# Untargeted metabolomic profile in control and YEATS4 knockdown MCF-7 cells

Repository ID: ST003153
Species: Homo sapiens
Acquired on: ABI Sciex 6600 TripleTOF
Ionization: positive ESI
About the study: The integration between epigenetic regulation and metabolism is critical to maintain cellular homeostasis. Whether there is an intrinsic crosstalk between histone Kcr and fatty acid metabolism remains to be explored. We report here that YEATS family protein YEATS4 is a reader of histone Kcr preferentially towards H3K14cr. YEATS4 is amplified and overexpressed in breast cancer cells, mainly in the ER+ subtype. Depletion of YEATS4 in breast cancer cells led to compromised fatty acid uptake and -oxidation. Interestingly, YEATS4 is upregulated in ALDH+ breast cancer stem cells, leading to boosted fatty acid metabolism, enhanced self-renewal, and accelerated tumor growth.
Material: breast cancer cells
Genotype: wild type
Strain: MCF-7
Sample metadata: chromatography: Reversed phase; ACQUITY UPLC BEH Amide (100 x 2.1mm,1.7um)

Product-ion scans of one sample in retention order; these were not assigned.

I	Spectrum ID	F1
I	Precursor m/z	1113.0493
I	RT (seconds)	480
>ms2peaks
1113.0430 → 999
1110.6108 → 37
1107.8306 → 37
1000.5568 → 37
974.4217 → 37
917.1824 → 25
769.1855 → 25
687.8297 → 25
442.8135 → 25
328.3990 → 25
260.8760 → 25
238.1021 → 25
184.0796 → 37
168.1542 → 25

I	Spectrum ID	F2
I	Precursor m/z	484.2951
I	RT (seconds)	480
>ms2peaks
484.2991 → 999
396.2198 → 8
369.2629 → 24
355.0885 → 34
351.2536 → 70
288.0741 → 8
262.0531 → 8
235.0348 → 13
231.0573 → 8
209.0064 → 8
177.0417 → 24
112.0579 → 8
97.0299 → 8
84.0844 → 46

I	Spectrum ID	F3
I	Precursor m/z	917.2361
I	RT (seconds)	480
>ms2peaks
917.2418 → 906
899.2122 → 314
855.2271 → 667
788.2014 → 251
726.1771 → 188
550.1618 → 126
540.2550 → 126
492.1337 → 126
484.2991 → 999
244.1338 → 126
202.9976 → 126
185.0839 → 126
184.0815 → 126
86.0989 → 126

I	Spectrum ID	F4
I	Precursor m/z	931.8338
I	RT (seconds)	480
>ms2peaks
931.8262 → 999
926.1762 → 120
917.2376 → 120
917.1269 → 120
837.6051 → 120
834.1961 → 239
514.2664 → 60
510.4142 → 60
504.2510 → 60
501.0246 → 60
499.4121 → 60
353.1843 → 120
306.7042 → 120
184.0796 → 120

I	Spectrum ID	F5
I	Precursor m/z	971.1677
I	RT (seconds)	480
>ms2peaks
828.1267 → 291
827.7870 → 309
785.7689 → 384
785.4301 → 975
785.1072 → 999
756.0869 → 394
755.7623 → 676
755.4263 → 931
737.7395 → 363
731.7359 → 322
709.0515 → 485
708.7297 → 853
676.0344 → 430
675.7020 → 433

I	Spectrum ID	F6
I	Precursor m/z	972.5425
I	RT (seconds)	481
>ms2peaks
972.5493 → 999
785.7649 → 275
785.4301 → 305
785.1111 → 174
756.4232 → 203
756.0869 → 231
755.7507 → 260
755.4108 → 188
709.0552 → 174
708.7372 → 174
676.0490 → 139
652.3696 → 139
200.1086 → 139
72.0832 → 174

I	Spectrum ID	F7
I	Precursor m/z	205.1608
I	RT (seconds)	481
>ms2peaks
143.1572 → 118
130.1254 → 299
128.0751 → 554
110.0644 → 295
100.0783 → 999
84.0831 → 368
83.0527 → 485
82.0657 → 464
74.0231 → 89
71.0501 → 249
67.0576 → 89
60.0828 → 444
56.0503 → 148
55.0563 → 89

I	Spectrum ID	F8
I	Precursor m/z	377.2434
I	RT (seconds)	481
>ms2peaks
377.2426 → 999
234.9056 → 166
230.1844 → 166
217.9961 → 166
187.1180 → 166
171.1066 → 332
170.1043 → 249
169.0959 → 249
149.0224 → 166
119.1085 → 166
117.1062 → 249
102.0875 → 166
100.0783 → 415
86.0377 → 166

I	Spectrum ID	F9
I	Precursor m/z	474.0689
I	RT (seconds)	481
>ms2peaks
394.0994 → 957
389.0491 → 118
377.2426 → 177
376.2415 → 118
376.0916 → 636
309.0740 → 177
247.7947 → 118
219.8384 → 118
207.1333 → 118
182.0829 → 999
181.0074 → 59
177.0435 → 59
172.1745 → 118
97.0535 → 177

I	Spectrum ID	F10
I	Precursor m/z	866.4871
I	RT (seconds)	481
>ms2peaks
676.0453 → 999
653.3642 → 500
653.0338 → 750
652.6890 → 999
652.3660 → 750
652.0465 → 500
609.5862 → 500
429.2267 → 500
343.0500 → 500
227.0649 → 500
173.1033 → 500
101.0733 → 500
97.0299 → 500
72.0820 → 999

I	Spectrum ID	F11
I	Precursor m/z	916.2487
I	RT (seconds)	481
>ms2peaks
855.2518 → 256
854.9724 → 256
836.2147 → 256
800.0190 → 256
789.1960 → 256
755.7585 → 256
691.3356 → 256
645.6887 → 256
635.1756 → 256
613.1758 → 999
309.0962 → 256
177.8898 → 256
86.0989 → 384
48.0386 → 256

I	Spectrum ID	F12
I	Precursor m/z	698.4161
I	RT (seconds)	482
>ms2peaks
601.3731 → 70
504.3015 → 999
407.2502 → 92
310.1917 → 262
242.1615 → 46
221.0946 → 46
213.1287 → 70
207.0443 → 46
184.0815 → 46
147.0764 → 46
86.0989 → 46
72.0868 → 46
70.0679 → 46
57.0119 → 46

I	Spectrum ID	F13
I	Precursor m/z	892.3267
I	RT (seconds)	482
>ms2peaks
892.3224 → 999
886.1284 → 61
698.4225 → 61
583.9691 → 61
320.7929 → 40
311.9367 → 40
281.6886 → 40
215.8723 → 40
204.0964 → 40
184.0834 → 40
177.8223 → 40
146.0861 → 40
86.0989 → 40
70.0679 → 40

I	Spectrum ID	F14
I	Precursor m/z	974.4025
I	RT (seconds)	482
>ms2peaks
974.4171 → 805
972.1679 → 34
180.0934 → 999

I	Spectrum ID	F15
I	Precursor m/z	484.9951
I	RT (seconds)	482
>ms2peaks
352.2657 → 296
351.2668 → 102
224.1456 → 68
184.0796 → 68
178.0323 → 68
177.0361 → 68
129.1109 → 68
128.1132 → 68
126.0979 → 68
115.1043 → 68
112.0504 → 68
97.0285 → 999
84.0831 → 170
58.0651 → 102

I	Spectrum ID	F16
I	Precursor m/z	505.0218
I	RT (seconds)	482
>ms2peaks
487.0928 → 301
485.2986 → 999
484.2929 → 401
428.0047 → 502
358.8723 → 201
352.2631 → 201
247.1072 → 502
230.8672 → 201
184.0777 → 301
177.2175 → 100
172.9646 → 100
136.0771 → 201
86.0989 → 201
70.0667 → 201

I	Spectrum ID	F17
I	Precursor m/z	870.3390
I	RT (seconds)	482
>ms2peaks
714.3303 → 243
708.2920 → 364
690.2939 → 485
546.2264 → 243
528.2008 → 364
500.9554 → 243
500.1033 → 243
384.1747 → 364
366.1584 → 243
222.1030 → 606
204.0944 → 999
184.0796 → 243
174.0643 → 243
106.9114 → 243

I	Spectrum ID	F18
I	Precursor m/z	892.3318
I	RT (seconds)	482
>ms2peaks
892.3266 → 999
870.6755 → 45
870.0951 → 45
858.9589 → 45
717.3685 → 45
708.2733 → 45
698.4225 → 45
690.2496 → 68
668.7859 → 45
550.5838 → 45
496.8808 → 45
257.1688 → 45
104.0564 → 45
70.0667 → 91

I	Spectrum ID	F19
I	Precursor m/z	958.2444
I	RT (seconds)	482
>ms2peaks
958.2312 → 999
925.2397 → 35
894.9355 → 35
892.3224 → 53
891.7725 → 35
824.3980 → 35
822.7888 → 35
759.8477 → 35
611.1659 → 35
387.1664 → 35
270.8574 → 18
230.1161 → 35
184.0872 → 35
81.9766 → 35

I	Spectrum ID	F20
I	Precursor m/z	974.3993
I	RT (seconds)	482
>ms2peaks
974.4084 → 999
972.3038 → 16
972.1635 → 42
958.7490 → 16
958.5184 → 16
958.2225 → 22
957.9963 → 16
755.7546 → 16
184.0796 → 16
180.0915 → 565

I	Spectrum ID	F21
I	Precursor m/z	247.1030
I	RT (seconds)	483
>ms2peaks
176.0613 → 24
148.0683 → 146
136.0672 → 999
119.0410 → 24
84.0496 → 54
56.0514 → 24

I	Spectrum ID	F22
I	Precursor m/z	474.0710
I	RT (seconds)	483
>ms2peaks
394.1050 → 566
376.1026 → 833
182.0886 → 279
160.0853 → 93
152.9109 → 93
142.9791 → 93
142.8228 → 93
136.0640 → 999
119.0456 → 93
104.8867 → 93
97.0341 → 93
71.0856 → 93
59.0416 → 186
40.0411 → 93

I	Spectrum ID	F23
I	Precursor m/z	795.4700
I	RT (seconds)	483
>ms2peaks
795.4702 → 999
601.3594 → 302
497.2193 → 104
436.4369 → 104
411.8863 → 104
407.2447 → 104
360.2287 → 104
289.9496 → 104
227.0819 → 104
184.0796 → 260
102.0577 → 104
97.0313 → 156
86.0989 → 156
70.0691 → 156

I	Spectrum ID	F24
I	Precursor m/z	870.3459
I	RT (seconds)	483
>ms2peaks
870.3439 → 456
852.3363 → 253
708.2809 → 395
690.2681 → 253
546.2297 → 317
528.2202 → 190
384.1665 → 516
366.1558 → 190
222.1072 → 999
204.0904 → 745
190.1213 → 127
184.0853 → 127
163.0650 → 190
70.0667 → 127

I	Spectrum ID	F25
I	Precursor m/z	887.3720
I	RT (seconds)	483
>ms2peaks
870.3232 → 402
852.3363 → 436
708.2809 → 381
690.2792 → 199
546.2330 → 199
528.2138 → 119
384.1775 → 307
325.1294 → 159
262.1191 → 80
222.1030 → 999
220.2658 → 80
204.0944 → 296
184.0834 → 80
112.9553 → 80

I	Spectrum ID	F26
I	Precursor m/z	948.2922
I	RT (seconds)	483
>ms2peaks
945.5617 → 328
944.4946 → 536
944.2570 → 479
943.9979 → 555
915.4934 → 858
915.2341 → 748
387.1665 → 449
316.1157 → 318
302.1434 → 278
301.1622 → 999

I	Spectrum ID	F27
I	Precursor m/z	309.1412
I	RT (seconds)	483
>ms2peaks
171.0404 → 337
163.0363 → 505
162.0276 → 505
144.0178 → 337
131.0585 → 337
130.0565 → 674
117.0241 → 337
116.0168 → 337
97.0299 → 674
85.0537 → 337
84.0470 → 674
77.0250 → 337
76.0231 → 999
58.9973 → 505

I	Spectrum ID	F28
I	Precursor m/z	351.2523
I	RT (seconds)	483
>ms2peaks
199.0564 → 999
173.0035 → 500
171.0735 → 500
138.0911 → 999
136.9309 → 500
134.1397 → 500
124.9375 → 500
115.9320 → 500
112.0415 → 500
106.1369 → 500
97.0285 → 999
84.0483 → 500
83.0592 → 500
77.0287 → 500

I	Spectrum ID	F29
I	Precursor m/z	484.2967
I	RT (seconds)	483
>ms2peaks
484.2992 → 999
369.2711 → 10
351.2510 → 34
84.0818 → 25

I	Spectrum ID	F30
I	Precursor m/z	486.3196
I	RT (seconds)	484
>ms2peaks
484.2992 → 999
369.2630 → 23
353.2583 → 38
351.2457 → 59
184.0834 → 38
84.0818 → 45
